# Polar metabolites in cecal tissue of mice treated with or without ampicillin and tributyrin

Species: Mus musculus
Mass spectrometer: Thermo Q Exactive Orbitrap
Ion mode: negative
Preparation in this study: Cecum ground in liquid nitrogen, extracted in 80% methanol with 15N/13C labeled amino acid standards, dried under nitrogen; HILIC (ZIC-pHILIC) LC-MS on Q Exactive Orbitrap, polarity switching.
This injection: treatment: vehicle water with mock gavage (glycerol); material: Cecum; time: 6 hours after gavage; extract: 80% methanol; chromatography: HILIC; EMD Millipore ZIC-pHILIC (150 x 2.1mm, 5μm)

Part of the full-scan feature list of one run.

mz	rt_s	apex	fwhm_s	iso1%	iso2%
329.233	171	1.2e6	7	21	-
297.134	171	1.2e6	7	18	-
112.986	171	1.2e6	7	-	-
138.020	171	1.0e6	7	-	-
343.140	171	8.5e5	7	-	-
261.134	171	6.8e5	7	10	-
101.061	171	6.5e5	7	-	-
360.239	171	5.9e5	5	19	-
327.218	171	5.8e5	12	18	-
159.103	171	5.7e5	7	-	-
225.017	171	5.7e5	7	-	-
157.087	171	5.5e5	7	-	-
154.087	171	5.5e5	7	-	-
257.140	171	5.4e5	7	13	-
182.046	171	5.3e5	5	-	-
437.291	171	4.8e5	7	-	-
277.129	171	4.8e5	7	-	-
343.213	171	4.6e5	7	-	-
189.113	171	4.0e5	7	-	-
540.331	172	6.4e7	7	28	5
556.326	172	1.7e7	7	28	6
514.285	172	1.6e7	7	29	4
500.279	172	1.6e7	7	27	-
453.286	172	1.2e7	7	26	4
480.310	172	1.2e7	7	24	4
564.331	172	9.9e6	9	29	-
478.294	172	8.9e6	7	26	-
452.279	172	6.3e6	7	-	-
524.279	172	5.1e6	9	34	-
599.321	172	4.1e6	7	33	10
464.315	172	4.1e6	7	30	-
476.279	172	3.0e6	7	26	-
619.290	172	2.8e6	7	32	-
580.326	172	2.7e6	9	34	-
462.299	172	2.4e6	7	32	-
582.342	172	2.4e6	9	34	-
498.263	172	2.2e6	7	27	-
451.270	172	2.0e6	7	-	-
597.305	172	1.7e6	7	33	-
487.307	172	1.7e6	7	33	-
595.290	172	1.4e6	7	34	-
571.289	172	1.3e6	7	29	5
538.315	172	1.2e6	7	29	-
593.335	172	1.1e6	7	52	13
494.326	172	1.0e6	7	32	8
483.117	172	9.8e5	9	19	-
526.351	172	7.3e5	7	30	-
621.306	172	7.2e5	7	-	-
570.342	172	6.7e5	7	29	-
502.294	172	6.7e5	9	-	-
449.328	172	6.7e5	7	30	-
526.315	172	6.5e5	7	29	-
438.296	172	6.1e5	7	-	-
503.339	172	5.9e5	9	29	-
512.299	172	5.7e5	7	25	-
504.310	172	5.5e5	9	45	-
438.272	172	5.3e5	9	24	-
450.263	172	5.1e5	7	-	-
466.331	172	5.1e5	7	28	-
460.283	172	4.2e5	7	-	-
447.312	172	4.2e5	9	28	-
554.312	172	4.1e5	9	29	-
503.301	172	4.1e5	7	-	-
591.320	172	4.0e5	5	-	-
407.280	173	1.7e6	9	28	5
149.001	173	1.0e6	7	4	-
524.300	174	4.0e6	9	27	-
522.284	174	1.1e6	7	30	-
690.329	174	5.4e5	9	36	-
134.047	175	4.1e5	73	-	-
75.009	199	1.4e7	44	-	-
187.007	202	1.6e6	16	7	4
203.002	210	4.9e5	15	7	4
165.078	215	7.8e5	83	9	-
91.030	221	4.0e5	17	-	-
98.949	232	6.4e5	13	-	-
65.014	237	5.4e5	17	-	-
91.030	237	4.1e5	15	-	-
112.986	239	1.7e6	13	2	-
172.991	241	2.3e7	13	6	4
857.519	252	3.6e6	38	51	-
455.317	254	9.1e5	38	32	4
855.504	254	5.6e5	38	55	-
859.533	256	2.0e6	38	-	-
114.936	257	2.7e6	15	2	44
182.046	259	8.8e5	11	10	-
145.052	259	7.0e5	7	8	-
861.550	260	2.2e6	42	49	-
860.538	260	9.0e5	38	-	-
188.039	261	6.4e6	13	7	4
188.986	263	7.9e6	11	6	4
833.519	265	2.8e6	38	-	-
863.562	265	6.1e5	40	41	14
106.041	267	1.3e7	7	6	-
107.036	267	1.8e6	9	-	-
109.041	267	1.0e6	38	-	-
110.036	267	8.7e5	16	-	-
132.057	267	6.5e5	9	-	-
116.907	267	6.1e5	11	-	-
118.904	267	5.8e5	11	-	-
